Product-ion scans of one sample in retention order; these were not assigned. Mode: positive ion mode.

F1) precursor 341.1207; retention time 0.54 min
341.1199 = 1.000, 281.1597 = 0.073, 222.1138 = 0.058, 203.0311 = 0.055, 116.0704 = 0.049, 84.0805 = 0.168,
70.0654 = 0.186

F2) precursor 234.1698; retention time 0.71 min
234.1698 = 1.000, 229.0015 = 0.041, 186.1495 = 0.261

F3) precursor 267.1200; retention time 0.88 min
267.1189 = 1.000, 245.0730 = 0.050, 227.0599 = 0.061, 215.0787 = 0.045, 209.0803 = 0.077

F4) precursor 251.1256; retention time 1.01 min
251.1248 = 1.000, 216.8519 = 0.075, 84.0810 = 0.125, 79.9633 = 0.072, 63.8915 = 0.060

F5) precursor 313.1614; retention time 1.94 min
313.1619 = 1.000, 295.8187 = 0.052, 228.9459 = 0.057, 193.0468 = 0.060, 151.0147 = 0.060

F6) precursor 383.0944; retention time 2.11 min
383.0929 = 1.000, 178.9153 = 0.099, 104.8961 = 0.107, 70.0652 = 0.096

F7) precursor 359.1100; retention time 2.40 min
359.1100 = 1.000, 186.0917 = 0.111, 162.0285 = 0.240, 84.0808 = 0.041

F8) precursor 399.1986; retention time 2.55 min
399.1960 = 1.000, 381.1885 = 0.067, 288.7299 = 0.046, 76.9693 = 0.039, 75.9563 = 0.048

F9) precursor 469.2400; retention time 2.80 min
264.9618 = 0.374, 169.0608 = 1.000

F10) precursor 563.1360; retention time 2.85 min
563.1312 = 1.000, 365.0834 = 0.744, 221.0425 = 0.156, 87.9253 = 0.063, 52.0162 = 0.053

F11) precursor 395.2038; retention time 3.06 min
395.2065 = 1.000, 377.1968 = 0.028, 275.1208 = 0.027, 225.1119 = 0.034, 219.1023 = 0.024, 194.0895 = 0.030,
178.8812 = 0.028, 167.0705 = 0.035, 147.0788 = 0.024, 141.0545 = 0.030, 72.0756 = 0.022, 52.9068 = 0.021

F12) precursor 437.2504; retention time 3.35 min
419.2444 = 0.812, 221.0784 = 1.000, 202.0800 = 0.721, 165.0912 = 0.765, 141.0922 = 0.658, 135.0805 = 0.686,
127.0049 = 0.721, 123.9628 = 0.859, 107.8721 = 0.720, 107.0856 = 0.862, 107.0492 = 0.877, 72.9288 = 0.629,
70.0652 = 0.750

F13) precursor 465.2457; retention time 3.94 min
349.1638 = 1.000, 265.1424 = 0.422, 251.1268 = 0.531, 248.1507 = 0.327, 232.1279 = 0.389, 229.0021 = 0.337,
190.0566 = 0.263, 183.1028 = 0.306, 182.9413 = 0.285, 165.0904 = 0.571, 163.0740 = 0.459, 149.0959 = 0.415,
148.8302 = 0.272, 135.0801 = 0.404, 125.0958 = 0.413, 125.0602 = 0.345, 123.0806 = 0.493, 121.1016 = 0.396,
111.0803 = 0.446, 107.0854 = 0.388, 85.0652 = 0.319, 81.0697 = 0.282

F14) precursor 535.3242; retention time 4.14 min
535.3171 = 1.000, 475.1982 = 0.078, 319.1878 = 0.102, 251.1244 = 0.083, 213.0914 = 0.083, 189.0936 = 0.076,
161.0961 = 0.100, 151.0748 = 0.107, 149.0952 = 0.084, 145.1005 = 0.076, 137.0594 = 0.123, 135.0800 = 0.091,
127.1458 = 0.073, 123.0803 = 0.170, 121.0648 = 0.079, 111.0801 = 0.113, 83.0495 = 0.071, 80.9074 = 0.062,
79.0539 = 0.066, 59.0496 = 0.066

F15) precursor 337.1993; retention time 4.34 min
337.1977 = 1.000, 319.1903 = 0.103, 319.1551 = 0.050, 210.1125 = 0.063, 167.1060 = 0.045, 153.0903 = 0.046,
151.0758 = 0.045, 149.0961 = 0.053, 147.0808 = 0.046, 145.1013 = 0.068, 125.0962 = 0.050, 123.0805 = 0.046,
121.0648 = 0.047, 119.0853 = 0.053, 109.0646 = 0.046, 107.0855 = 0.051, 99.0442 = 0.068, 95.0854 = 0.064,
95.0492 = 0.056, 93.0698 = 0.107, 85.0649 = 0.048, 81.0700 = 0.065

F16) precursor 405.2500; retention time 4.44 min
167.0702 = 0.656, 165.0918 = 0.573, 161.0964 = 0.700, 153.0911 = 0.554, 149.0960 = 0.701, 147.0795 = 0.622,
145.1017 = 0.551, 133.1003 = 0.465, 125.0960 = 1.000, 125.0596 = 0.731, 123.0800 = 0.450, 121.1017 = 0.527,
121.0644 = 0.461, 119.0859 = 0.637, 109.1009 = 0.601, 109.0646 = 0.807, 107.0851 = 0.695, 105.0701 = 0.462,
99.0440 = 0.498, 95.0856 = 0.904, 83.0494 = 0.574, 81.0703 = 0.628

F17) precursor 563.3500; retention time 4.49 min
361.3243 = 0.453, 189.7835 = 0.444, 163.1121 = 0.494, 151.0744 = 0.613, 99.0439 = 1.000, 59.0494 = 0.408

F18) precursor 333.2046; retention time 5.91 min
333.2039 = 1.000, 329.0374 = 0.072, 315.1960 = 0.102, 163.1122 = 0.103, 161.0961 = 0.125, 157.1012 = 0.079,
149.0964 = 0.109, 145.1015 = 0.115, 135.0803 = 0.079, 125.0960 = 0.114, 123.0799 = 0.071, 121.1009 = 0.098,
119.0855 = 0.132, 109.1012 = 0.073, 109.0647 = 0.112, 107.0855 = 0.102, 105.0696 = 0.123, 99.0806 = 0.070,
95.0856 = 0.118, 93.0701 = 0.121, 81.0699 = 0.128, 67.0546 = 0.083

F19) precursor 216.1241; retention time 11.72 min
216.1269 = 1.000, 188.1193 = 0.068, 180.9209 = 0.061, 176.1074 = 0.050, 176.0935 = 0.050, 175.0980 = 0.084,
161.8433 = 0.050, 148.0859 = 0.153, 134.0711 = 0.193, 133.9402 = 0.049, 133.0756 = 0.067, 91.9134 = 0.064

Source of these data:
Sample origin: Homo sapiens
Mass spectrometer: Q Exactive
Extract: ethanol-water (9:1)
Treatment: sleep restriction/sleep loss
Method: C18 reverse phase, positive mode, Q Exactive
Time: visit 2
Material: stool
Dataset: ONR Primary - Stool
